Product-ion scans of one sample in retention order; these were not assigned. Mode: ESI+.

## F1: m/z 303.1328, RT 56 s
tall (20-100%): 115.054	140.048	167.057. medium (5-20%): 167.070	195.091	127.056	166.060	116.057	168.067	142.062	205.078	63.022	169.070	128.049	206.079	181.076	207.083. short (0-5%): 193.073	197.082	144.083	81.044	189.111	144.072	179.069	219.089	54.035	182.078	170.073	180.063	141.069	56.045	61.028	55.040	56.965	101.036	148.067.

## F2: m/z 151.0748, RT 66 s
tall (20-100%): 51.018	77.029	63.015	53.033	65.029	62.007. medium (5-20%): 74.007	52.020	78.038	68.041	68.018	50.009	75.016. short (0-5%): 91.043	79.046.

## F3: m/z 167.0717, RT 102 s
tall (20-100%): 63.022	113.038	89.037	62.015	65.039	139.053	74.016	61.007	87.022	64.017	86.014	99.022	52.025. medium (5-20%): 115.050	51.022	115.034	100.028	75.024	64.028	88.015	50.015	90.044	164.049	116.043	138.043	78.032	88.030	137.037	141.054	77.035	98.015. short (0-5%): 83.996	114.865	112.022	165.049	150.172.

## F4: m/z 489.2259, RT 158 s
tall (20-100%): 105.069. medium (5-20%): 77.039	79.053	106.073	103.054	91.054. short (0-5%): 119.047	93.070	69.032	53.038	81.034	92.059	55.053	72.081	121.060	104.058	79.975.

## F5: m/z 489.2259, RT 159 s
tall (20-100%): 105.070. medium (5-20%): 77.037	91.055	79.055	106.072	119.048	92.054. short (0-5%): 103.054	69.033	72.080	83.045	55.053	342.197	170.067	395.899	204.075	431.233.

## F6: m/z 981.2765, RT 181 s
tall (20-100%): 73.046	147.064	221.083	281.051. medium (5-20%): 207.030	341.016	267.000	148.066	282.051	326.965	222.086	74.047	283.048	75.043. short (0-5%): 267.995	343.015	342.018	327.962	208.033	223.082	324.984	400.982	328.961	266.017	149.064	57.070	401.980	268.995	209.030	325.982	265.016	149.039	269.990	210.028.

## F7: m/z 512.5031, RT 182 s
tall (20-100%): 57.080	88.091	71.098	70.078	58.075. medium (5-20%): 102.110	69.082	55.064	67.066	73.042	81.083	103.110	85.122	72.096	118.089	56.056	123.136	210.255. short (0-5%): 57.042	106.104	284.307	190.189	111.140	107.105.

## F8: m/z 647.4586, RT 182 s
tall (20-100%): 57.080	147.143	235.093. medium (5-20%): 291.160	236.106	95.067	148.145	110.089	55.063. short (0-5%): 292.173	93.087	117.089	132.117	200.175	161.158	279.260	107.105	159.048	462.320	177.076	409.450	347.256	150.130	119.109	104.080	141.031	92.074	313.964	242.198	86.110	58.083	91.067	482.321	434.307	182.099	171.111.

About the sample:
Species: Antarctic bacteria
MS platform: Agilent QTOF
Preparation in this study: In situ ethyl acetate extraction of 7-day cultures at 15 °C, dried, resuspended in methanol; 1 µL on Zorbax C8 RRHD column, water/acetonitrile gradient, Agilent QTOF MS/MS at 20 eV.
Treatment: lipopolysaccharide (LPS)
Medium: YES
Study: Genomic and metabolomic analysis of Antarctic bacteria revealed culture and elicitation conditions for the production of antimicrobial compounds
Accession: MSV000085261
